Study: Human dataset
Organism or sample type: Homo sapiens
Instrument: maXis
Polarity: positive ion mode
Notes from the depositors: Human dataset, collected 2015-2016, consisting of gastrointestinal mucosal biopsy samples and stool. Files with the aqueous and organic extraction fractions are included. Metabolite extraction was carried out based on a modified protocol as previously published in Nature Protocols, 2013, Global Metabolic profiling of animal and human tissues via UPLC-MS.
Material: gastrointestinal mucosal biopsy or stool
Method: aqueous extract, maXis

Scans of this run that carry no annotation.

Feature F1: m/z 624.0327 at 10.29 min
- W [below 8%]: 624.0321, 558.0162, 477.9886, 475.9913, 455.9862, 393.9695, 351.9596
- M [8-33%]: 540.0053
- S [above 33% of base peak]: 622.0287

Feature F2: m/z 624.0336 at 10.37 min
- W [below 8%]: 624.0310, 558.0153, 477.9876, 475.9915, 455.9841, 393.9689
- M [8-33%]: 540.0043
- S [above 33% of base peak]: 622.0287

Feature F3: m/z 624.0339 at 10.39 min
- W [below 8%]: 624.0332, 558.0157, 541.0074, 477.9886, 475.9925, 455.9861, 413.9747, 393.9695, 331.9539
- M [8-33%]: 540.0042
- S [above 33% of base peak]: 622.0292

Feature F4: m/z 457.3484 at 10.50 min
- W [below 8%]: 411.1039, 360.7292, 356.1454, 345.2462, 309.9462, 306.0182, 297.1707, 272.8825, 257.0233, 252.9445, 233.0157, 228.0510, 225.1604, 211.0968, 184.8917, 129.1110, 81.0000
- M [8-33%]: 273.9573, 270.9714, 172.8920, 158.9657
- S [above 33% of base peak]: 457.3477

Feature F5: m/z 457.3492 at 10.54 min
- W [below 8%]: 439.2507, 411.3216, 380.9659, 379.8222, 363.6990, 354.2385, 354.2120, 342.3087, 315.8781, 310.0477, 264.0789, 223.2229, 206.9184, 187.0875, 183.0368, 172.1297, 169.0252, 133.1009, 113.0017, 110.9733, 107.0859
- S [above 33% of base peak]: 457.3499

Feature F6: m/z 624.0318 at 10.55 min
- W [below 8%]: 624.0327, 558.0146, 477.9885, 475.9930, 455.9856, 415.9722, 413.9767, 393.9701, 351.9584, 331.9523
- M [8-33%]: 540.0055
- S [above 33% of base peak]: 622.0287

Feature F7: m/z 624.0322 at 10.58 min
- W [below 8%]: 558.0151, 541.0055, 477.9875, 475.9937, 455.9862, 415.9711, 413.9754, 393.9691
- M [8-33%]: 540.0049
- S [above 33% of base peak]: 622.0280

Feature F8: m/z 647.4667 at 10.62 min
- M [8-33%]: 617.1974, 507.0124, 430.1906, 403.1542, 401.1013, 399.7927, 377.8603, 368.8841, 353.8864, 309.0053, 304.1674, 277.8565, 269.0833, 264.9128, 187.0711, 187.0031, 184.0707, 168.9574, 162.9882, 158.9606, 121.0684
- S [above 33% of base peak]: 647.4692

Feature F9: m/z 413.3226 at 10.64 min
- W [below 8%]: 337.1973, 319.2040, 314.2055, 266.9907, 255.9089, 255.0987, 255.0674, 225.9514, 200.0929, 199.0090, 178.0077, 172.1113, 168.0259, 158.9731, 147.1198, 113.0005, 99.0790, 98.9703, 79.9177
- M [8-33%]: 189.0884, 105.0651
- S [above 33% of base peak]: 413.3216

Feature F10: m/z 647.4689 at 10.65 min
- W [below 8%]: 539.1555, 519.0969, 488.1814, 488.0101, 423.2347, 417.3217, 409.9156, 376.9065, 335.1672, 329.2219, 236.2065, 201.1628, 193.1361, 187.9857, 183.1496, 179.0542, 161.0930, 139.0481, 127.9931
- M [8-33%]: 184.0744, 180.1224
- S [above 33% of base peak]: 647.4664

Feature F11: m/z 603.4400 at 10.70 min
- W [below 8%]: 512.4518, 485.7644, 463.0657, 456.7949, 449.1965, 404.1287, 397.0154, 387.1283, 365.9427, 349.9303, 341.0886, 294.9098, 265.0908, 264.9452, 224.0434, 186.1180, 169.0065, 153.9359, 137.0955, 135.1150, 91.0208
- S [above 33% of base peak]: 603.4421

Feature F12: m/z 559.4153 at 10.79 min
- W [below 8%]: 453.9997, 421.2009, 391.1635, 385.9366, 361.1597, 350.9762, 342.8275, 338.0230, 336.1617, 333.9494, 327.1947, 289.8693, 276.9165, 274.8694, 244.9626, 209.9374, 188.9929, 179.1075, 136.0687, 135.0273, 107.0920
- S [above 33% of base peak]: 559.4166

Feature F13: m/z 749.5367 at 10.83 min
- W [below 8%]: 632.3372, 429.9891, 422.2078, 419.0336, 361.6723, 361.2997, 349.1205, 287.3333, 278.9614, 261.2119, 228.1331, 125.0264
- M [8-33%]: 723.8162, 606.5532, 605.5500, 247.1557, 184.0714, 181.0976, 162.9097, 142.1240, 136.0317
- S [above 33% of base peak]: 749.5382

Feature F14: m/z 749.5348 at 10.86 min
- W [below 8%]: 629.0222, 606.5504, 564.2928, 548.7061, 463.2543, 397.1543, 392.2967, 366.2244, 339.2832, 255.1180, 193.1002, 169.0170, 163.1305, 159.0861, 157.0966, 132.0800, 127.1490
- M [8-33%]: 361.2731, 204.0859, 197.1264
- S [above 33% of base peak]: 749.5340, 184.0740

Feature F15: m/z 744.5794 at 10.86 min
- M [8-33%]: 711.2073, 616.3883, 604.5396, 510.5370, 505.2509, 481.3848, 407.2135, 382.1774, 336.1836, 322.2159, 260.1431, 259.2333, 203.1301, 197.1320, 181.1056, 171.0127, 168.0750, 145.0968, 130.0705, 130.0501, 103.0537
- S [above 33% of base peak]: 184.0729

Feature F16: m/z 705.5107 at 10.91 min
- W [below 8%]: 622.4388, 492.1117, 374.2449, 364.2678, 341.2983, 340.2905, 339.2907, 334.1508, 313.2704, 309.1244, 305.1217, 300.1353, 291.0584, 286.2257, 199.0569, 185.0769, 161.0931, 159.1187, 157.1040, 142.1595
- M [8-33%]: 184.0725
- S [above 33% of base peak]: 705.5090

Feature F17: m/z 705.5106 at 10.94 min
- W [below 8%]: 373.1649, 362.1608, 361.1524, 353.1431, 351.2428, 340.2884, 324.2170, 307.3130, 305.9347, 266.2782, 246.0683, 239.2315, 218.1320, 216.1490, 213.1290, 155.0092, 131.0062, 125.9995, 120.0845
- M [8-33%]: 339.2896, 184.0724
- S [above 33% of base peak]: 705.5091

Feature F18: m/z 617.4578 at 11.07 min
- W [below 8%]: 558.0101, 549.6937, 477.9902, 455.9861, 435.9906, 413.9722, 353.9603, 351.9545, 334.1603, 331.9489, 306.1191, 295.1090, 292.9168, 274.9288, 268.9824, 247.9346, 228.9104, 197.0247, 145.1758, 124.9996
- M [8-33%]: 540.0056
- S [above 33% of base peak]: 617.4579

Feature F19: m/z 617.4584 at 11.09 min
- W [below 8%]: 558.0153, 477.9847, 455.9854, 433.9883, 393.9624, 365.1107, 351.9576, 334.1551, 331.9523, 309.9813, 296.1094, 288.9056, 269.9409, 247.9349, 246.9184, 243.9352, 231.9611, 184.8836, 138.0492, 124.9997
- M [8-33%]: 540.0098
- S [above 33% of base peak]: 617.4584

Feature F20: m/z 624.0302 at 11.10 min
- W [below 8%]: 624.0312, 558.0153, 541.0095, 477.9876, 475.9925, 455.9875, 413.9769, 393.9697, 331.9523
- M [8-33%]: 540.0051
- S [above 33% of base peak]: 622.0293

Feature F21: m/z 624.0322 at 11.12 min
- W [below 8%]: 624.0332, 558.0151, 541.0063, 477.9872, 475.9900, 455.9856, 393.9697
- M [8-33%]: 540.0056
- S [above 33% of base peak]: 622.0289

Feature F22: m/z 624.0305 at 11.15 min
- W [below 8%]: 624.0315, 558.0167, 541.0093, 477.9864, 475.9931, 455.9864, 415.9717, 413.9740, 393.9691, 331.9542
- M [8-33%]: 540.0052
- S [above 33% of base peak]: 622.0289

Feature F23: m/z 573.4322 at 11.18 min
- W [below 8%]: 549.8662, 529.2050, 527.3546, 518.4772, 517.7306, 505.6934, 487.1327, 485.3093, 420.2307, 399.2964, 307.9233, 307.0763, 305.2503, 206.9870, 196.8893, 193.9161, 192.9264, 179.0596, 171.1323, 145.0944, 123.1177
- S [above 33% of base peak]: 573.4340

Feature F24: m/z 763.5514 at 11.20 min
- W [below 8%]: 761.5789, 760.5804, 759.9868, 723.0356, 626.0447, 577.6542, 577.5188, 487.2645, 446.2443, 442.2515, 327.2973, 272.1837, 258.2518, 253.1312, 215.0546, 213.0857, 167.0972, 129.1021, 98.9862
- M [8-33%]: 185.0749
- S [above 33% of base peak]: 763.5533, 184.0731

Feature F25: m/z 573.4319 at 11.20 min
- W [below 8%]: 570.5081, 553.1200, 535.7828, 524.7742, 399.2528, 366.7230, 363.9722, 357.2080, 348.0369, 309.0791, 295.1696, 281.2536, 280.9303, 274.9520, 270.9683, 270.9225, 269.1064, 261.9449, 177.9257, 158.9708, 148.0957
- S [above 33% of base peak]: 573.4320

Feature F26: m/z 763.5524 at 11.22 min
- W [below 8%]: 760.5867, 628.6432, 578.5258, 575.5003, 422.3195, 401.2569, 373.1919, 361.0048, 342.2253, 339.1715, 332.1646, 260.9644, 259.2525, 256.1286, 187.1066, 185.0759, 183.9765, 124.9996, 98.9842, 79.9515
- S [above 33% of base peak]: 763.5510, 184.0726

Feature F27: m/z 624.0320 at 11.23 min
- W [below 8%]: 624.0298, 558.0135, 477.9871, 475.9910, 455.9866, 413.9740, 393.9703, 331.9537
- M [8-33%]: 540.0048
- S [above 33% of base peak]: 622.0289

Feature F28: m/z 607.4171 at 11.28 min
- M [8-33%]: 327.1502, 311.1649, 310.1576, 226.0614, 212.0438, 202.0276, 198.0288, 197.0244, 188.0084, 184.0139, 142.0062, 131.9840, 129.9659, 127.9910, 115.9551, 113.9742
- S [above 33% of base peak]: 352.2248, 351.2206, 329.1702, 309.2761, 301.2068, 169.9984

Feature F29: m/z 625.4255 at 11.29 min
- W [below 8%]: 559.0117, 558.0087, 541.0005, 477.9853, 475.9848, 457.9810, 455.9797, 416.9678, 415.9635, 413.9707, 393.9654, 351.9532, 331.9472, 329.9575, 310.1530, 287.9453, 269.9298, 186.9628
- M [8-33%]: 539.9972
- S [above 33% of base peak]: 623.0238, 622.0201

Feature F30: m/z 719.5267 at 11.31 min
- W [below 8%]: 628.6685, 595.3015, 487.1460, 463.2459, 403.1946, 392.1590, 384.1581, 373.2420, 334.1639, 329.1718, 301.2754, 256.1382, 253.0806, 224.0476, 184.8891, 169.9953, 165.1245, 159.0886, 133.0918, 107.0838
- M [8-33%]: 184.0741
- S [above 33% of base peak]: 719.5251

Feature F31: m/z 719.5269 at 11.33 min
- W [below 8%]: 712.7462, 704.1063, 627.8568, 614.9585, 577.5106, 505.2647, 501.7544, 473.2554, 469.6601, 386.1947, 360.1804, 338.3487, 312.1689, 231.1687, 201.1246, 185.0748, 174.1202, 167.0947, 147.1152, 130.1250
- M [8-33%]: 184.0731
- S [above 33% of base peak]: 719.5272

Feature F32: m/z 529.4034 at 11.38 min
- W [below 8%]: 527.2743, 523.0515, 493.3447, 473.1359, 408.7837, 388.2147, 379.2588, 377.2099, 369.7153, 357.1572, 348.2093, 318.0743, 293.2246, 282.9347, 273.9395, 239.0675, 236.9851, 178.1634, 169.0213, 148.0973, 119.0857
- S [above 33% of base peak]: 529.4033

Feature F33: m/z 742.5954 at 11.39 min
- W [below 8%]: 663.2811, 605.5385, 553.2573, 543.2273, 459.2134, 404.8586, 383.3076, 382.0042, 381.2547, 360.1538, 301.2669, 289.1576, 229.1409, 185.0732, 184.9866, 146.9866, 133.0842
- M [8-33%]: 742.5911, 382.3029, 381.2982, 120.0784
- S [above 33% of base peak]: 184.0726

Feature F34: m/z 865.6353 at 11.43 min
- W [below 8%]: 607.7668, 603.5329, 553.2545, 548.1978, 539.2981, 417.1985, 370.1510, 333.1776, 304.3040, 286.9940, 261.2062, 251.1716, 246.0940, 203.1048, 201.1266, 187.1067, 184.0801, 173.1065, 138.0583, 136.0731, 110.0692
- S [above 33% of base peak]: 865.6313

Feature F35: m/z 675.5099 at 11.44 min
- W [below 8%]: 626.6809, 608.7719, 606.4591, 585.7941, 537.5361, 533.6810, 408.2296, 335.8061, 316.8907, 315.1027, 313.2787, 304.1237, 301.2084, 295.1603, 274.9495, 261.2640, 258.2589, 216.0793, 184.0761, 178.0159, 129.1040
- S [above 33% of base peak]: 675.5105

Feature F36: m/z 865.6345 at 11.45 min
- W [below 8%]: 752.3618, 728.3961, 724.8756, 667.8932, 612.3182, 610.3375, 520.5193, 500.8759, 427.7561, 400.6939, 367.2045, 337.2137, 240.1370, 233.1044, 199.0739, 184.0198, 169.1927, 146.9968, 129.1040, 126.0639
- M [8-33%]: 310.1619
- S [above 33% of base peak]: 865.6344

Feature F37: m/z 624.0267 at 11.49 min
- W [below 8%]: 624.0281, 558.0122, 477.9854, 475.9901, 455.9835, 415.9676, 413.9717, 393.9674
- M [8-33%]: 540.0011
- S [above 33% of base peak]: 622.0244

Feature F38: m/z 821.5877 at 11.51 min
- W [below 8%]: 779.0541, 778.4499, 683.3528, 519.2569, 506.2175, 489.2551, 456.2442, 415.1536, 351.2532, 295.9022, 240.1255, 221.1384, 214.1649, 194.9625, 170.1937, 156.8564, 138.0856, 130.0628, 129.1012
- M [8-33%]: 633.5779, 184.0693
- S [above 33% of base peak]: 821.5881

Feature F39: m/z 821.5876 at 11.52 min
- W [below 8%]: 619.3090, 589.2839, 498.2523, 464.3384, 463.1184, 426.1775, 333.1956, 330.1244, 309.1453, 270.1718, 259.1067, 228.1662, 184.0688, 183.1081, 173.1288, 169.0224, 159.0724, 153.1246, 129.1086, 120.0876, 95.0599
- S [above 33% of base peak]: 821.5885

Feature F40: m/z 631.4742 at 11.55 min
- W [below 8%]: 627.9610, 501.7496, 497.2714, 416.6971, 366.8410, 351.2398, 347.1862, 338.1693, 336.1772, 334.1625, 327.2244, 313.2200, 309.9008, 270.0932, 251.0734, 236.0693, 198.0374, 194.0768, 182.0029, 169.9979, 157.9624
- S [above 33% of base peak]: 631.4755

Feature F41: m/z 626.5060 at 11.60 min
- W [below 8%]: 622.0112, 560.0056, 541.9955, 540.9960, 477.9757, 476.9943, 393.9603, 332.9494, 257.2441, 175.1286, 101.0975
- M [8-33%]: 559.0020, 478.9792, 359.3180, 301.2673, 213.2147, 191.1247, 169.1896, 133.0854, 127.1476
- S [above 33% of base peak]: 624.0159, 623.0172

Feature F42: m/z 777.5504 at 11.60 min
- W [below 8%]: 775.6962, 612.8373, 598.5040, 508.0099, 497.2626, 494.3221, 464.1693, 374.1833, 367.1531, 361.1447, 353.1920, 324.7941, 315.1090, 296.9590, 221.1324, 186.9396, 185.8730, 184.0691, 144.8688, 136.0381, 129.0971
- S [above 33% of base peak]: 777.5515

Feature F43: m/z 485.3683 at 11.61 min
- W [below 8%]: 413.2707, 392.1941, 385.0349, 377.2159, 343.2070, 331.1659, 311.9659, 305.0009, 301.0079, 299.1244, 284.1989, 275.9953, 222.9243, 211.0231, 210.9336, 199.9962, 189.9959, 184.0132, 177.1248, 168.0638, 162.8987
- S [above 33% of base peak]: 485.3696

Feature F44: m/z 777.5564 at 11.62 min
- W [below 8%]: 775.5298, 738.3117, 597.5164, 553.5189, 508.7753, 467.1751, 439.4280, 390.3173, 385.1740, 366.9804, 301.1341, 252.1860, 242.9784, 190.9959, 187.1094, 185.0753, 182.1237, 168.0818, 159.0874, 84.8653
- M [8-33%]: 184.0688
- S [above 33% of base peak]: 777.5579

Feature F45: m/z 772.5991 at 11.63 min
- W [below 8%]: 445.2810, 357.1503, 345.3005, 310.3060, 301.0002, 285.1959, 257.2462, 221.1346, 214.2213, 185.0742, 181.1084, 173.1137, 137.0727, 136.0645, 133.0797
- M [8-33%]: 301.2689, 279.1768, 213.2162, 177.1096, 175.1320, 169.1944
- S [above 33% of base peak]: 184.0705

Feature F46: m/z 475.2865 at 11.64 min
- W [below 8%]: 420.7954, 378.2148, 360.9621, 357.0940, 305.9305, 254.8636, 235.2024, 175.0150, 169.0233, 165.1426, 149.0239, 147.1154, 145.0445
- M [8-33%]: 419.2295, 364.1690, 343.3161, 341.2971, 309.1082, 252.0424
- S [above 33% of base peak]: 363.1641, 307.1050, 251.0422

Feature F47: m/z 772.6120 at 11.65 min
- W [below 8%]: 386.7651, 360.2124, 334.0877, 311.0252, 294.9716, 221.1325, 129.1036, 127.1491
- M [8-33%]: 772.6029, 623.3370, 302.2769, 284.8118, 257.2496, 213.2200, 185.0734, 177.1124, 169.1912, 133.0861, 119.0842, 117.0935
- S [above 33% of base peak]: 301.2720, 184.0737

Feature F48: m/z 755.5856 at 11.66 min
- W [below 8%]: 718.3557, 615.4612, 602.3598, 552.5025, 441.2473, 363.2910, 307.2959, 301.2702, 285.1572, 257.2429, 221.1430, 181.9572, 169.1962, 145.8713, 134.9881, 120.0819, 116.0731
- M [8-33%]: 697.4714, 251.1852, 185.0787, 146.9789
- S [above 33% of base peak]: 184.0724

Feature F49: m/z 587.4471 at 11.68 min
- W [below 8%]: 558.0007, 515.6208, 480.3305, 432.2675, 425.4957, 373.9606, 346.8846, 335.0367, 334.1713, 321.1037, 286.1351, 261.9546, 232.1096, 221.9833, 212.0916, 184.9216, 184.0710, 173.1301, 133.0895
- M [8-33%]: 300.1426
- S [above 33% of base peak]: 587.4487, 299.1391

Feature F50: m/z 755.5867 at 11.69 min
- W [below 8%]: 697.4736, 651.1509, 574.4721, 573.4766, 551.5012, 533.2875, 451.4961, 417.8301, 341.3094, 315.1263, 298.6877, 264.9908, 258.2592, 170.9894, 169.1954, 133.0862, 104.1058
- M [8-33%]: 363.2960, 257.2466, 213.2175, 146.9827
- S [above 33% of base peak]: 184.0731

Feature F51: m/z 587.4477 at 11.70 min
- W [below 8%]: 558.0210, 546.1160, 504.0812, 491.4817, 425.3276, 349.2024, 337.1759, 308.7542, 301.1494, 300.1421, 297.1161, 294.2006, 286.1250, 241.1244, 229.1933, 195.1028, 184.0784, 143.0688, 141.0455, 133.0901
- S [above 33% of base peak]: 587.4471, 299.1372

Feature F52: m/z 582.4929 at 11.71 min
- W [below 8%]: 481.6861, 391.3526, 349.2247, 299.0655, 286.1337, 269.9746, 269.9191, 254.1348, 242.8270, 184.1088, 179.1821, 176.9751, 175.1341, 145.9001, 131.1042, 127.1500
- M [8-33%]: 580.3621, 315.2884, 300.1413, 257.2515, 117.0926
- S [above 33% of base peak]: 299.1372

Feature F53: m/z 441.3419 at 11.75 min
- W [below 8%]: 430.0809, 284.1104, 256.9594, 173.9850, 164.0161, 161.9757, 141.9521, 134.1015, 112.9982
- M [8-33%]: 419.8531, 365.2439, 355.2478, 333.8791, 324.2911, 265.9003, 240.0224, 191.9756, 183.0670, 142.0042, 128.8797, 115.0017
- S [above 33% of base peak]: 441.3445

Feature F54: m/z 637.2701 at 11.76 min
- W [below 8%]: 584.2171, 583.2180, 470.0965, 394.0682, 355.0138, 338.0086, 337.0437, 295.0920, 227.0377, 163.0075, 161.1238, 147.1084, 133.1013
- M [8-33%]: 637.2696, 526.1579, 469.0931, 239.0346
- S [above 33% of base peak]: 582.2167, 581.2100, 525.1514, 393.0634, 337.0037

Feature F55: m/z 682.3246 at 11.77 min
- M [8-33%]: 682.3291, 660.3381, 639.2910, 637.3612, 613.7773, 583.2128, 526.1530, 493.8642, 417.9255, 394.0788, 393.0592, 338.0031, 321.2067, 266.0844, 205.0132, 199.0154, 189.0785
- S [above 33% of base peak]: 638.2747, 637.2695, 582.2158, 581.2126, 525.1501

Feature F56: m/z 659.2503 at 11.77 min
- W [below 8%]: 651.7542, 640.2737, 583.2147, 558.3386, 399.2473, 392.1459, 372.8765, 362.1650, 345.2501, 273.0717, 188.0822, 184.0062, 177.9904, 175.0853, 172.1049, 165.0825, 155.9816, 147.9789, 139.9706
- M [8-33%]: 639.2802, 301.1229
- S [above 33% of base peak]: 659.2504

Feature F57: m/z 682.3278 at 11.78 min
- M [8-33%]: 682.3279, 639.2799, 635.1085, 526.1526, 526.0573, 525.1492, 482.4044, 393.0651, 301.2341, 301.2031, 301.1582, 285.0999, 195.1626, 184.9774, 144.0740, 131.0568, 120.0739, 98.0462
- S [above 33% of base peak]: 638.2736, 637.2683, 582.2173, 581.2106

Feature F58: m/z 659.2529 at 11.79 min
- W [below 8%]: 459.0615, 411.0801, 304.2500
- M [8-33%]: 584.2136, 582.2199, 581.1976, 516.2502, 381.2696, 354.9775, 353.8400, 345.0227, 332.1522, 314.0813, 310.1485, 301.1287, 226.0542, 209.0928, 186.0712, 166.0552, 158.9555, 97.9773
- S [above 33% of base peak]: 659.2549

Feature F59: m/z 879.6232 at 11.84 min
- W [below 8%]: 735.4627, 577.5266, 515.1891, 453.2686, 341.9254, 309.0013, 300.9962, 285.1476, 283.9991, 257.2397, 245.0744, 219.1343, 216.0964, 199.1411, 180.1013, 171.0545, 133.0807, 120.0751, 110.0690, 100.1093
- M [8-33%]: 305.9742
- S [above 33% of base peak]: 879.6262

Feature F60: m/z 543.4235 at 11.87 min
- W [below 8%]: 497.2727, 492.0508, 482.7647, 481.2547, 479.3340, 478.3205, 436.6931, 418.2613, 357.1258, 313.1983, 289.0175, 202.8924, 199.9978, 187.9071, 175.1343, 174.9870, 173.0492, 170.9922, 155.9777, 138.0634, 104.1059
- S [above 33% of base peak]: 543.4219

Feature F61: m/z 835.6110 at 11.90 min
- W [below 8%]: 816.4106, 814.5374, 773.5056, 745.4967, 717.9670, 649.5156, 577.5283, 575.4875, 575.3016, 551.5040, 307.9448, 185.0686, 179.0358, 174.1150, 171.0129, 169.1929, 159.0912, 130.0659, 124.9998
- M [8-33%]: 275.9683
- S [above 33% of base peak]: 835.6060, 184.0732

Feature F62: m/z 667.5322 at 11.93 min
- W [below 8%]: 632.1921, 604.2638, 558.0172, 504.3310, 477.9878, 476.0094, 368.8616, 350.1947, 349.2542, 291.9409, 287.9536, 263.0818, 232.1549, 213.2223, 209.1346, 191.1250, 151.0078, 129.0930, 111.0886
- M [8-33%]: 623.0295, 540.0001
- S [above 33% of base peak]: 622.0292

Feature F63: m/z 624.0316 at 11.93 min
- W [below 8%]: 624.0333, 558.0164, 477.9884, 475.9939, 455.9860, 415.9715, 413.9794, 393.9696, 351.9609, 331.9530
- M [8-33%]: 540.0054
- S [above 33% of base peak]: 622.0287
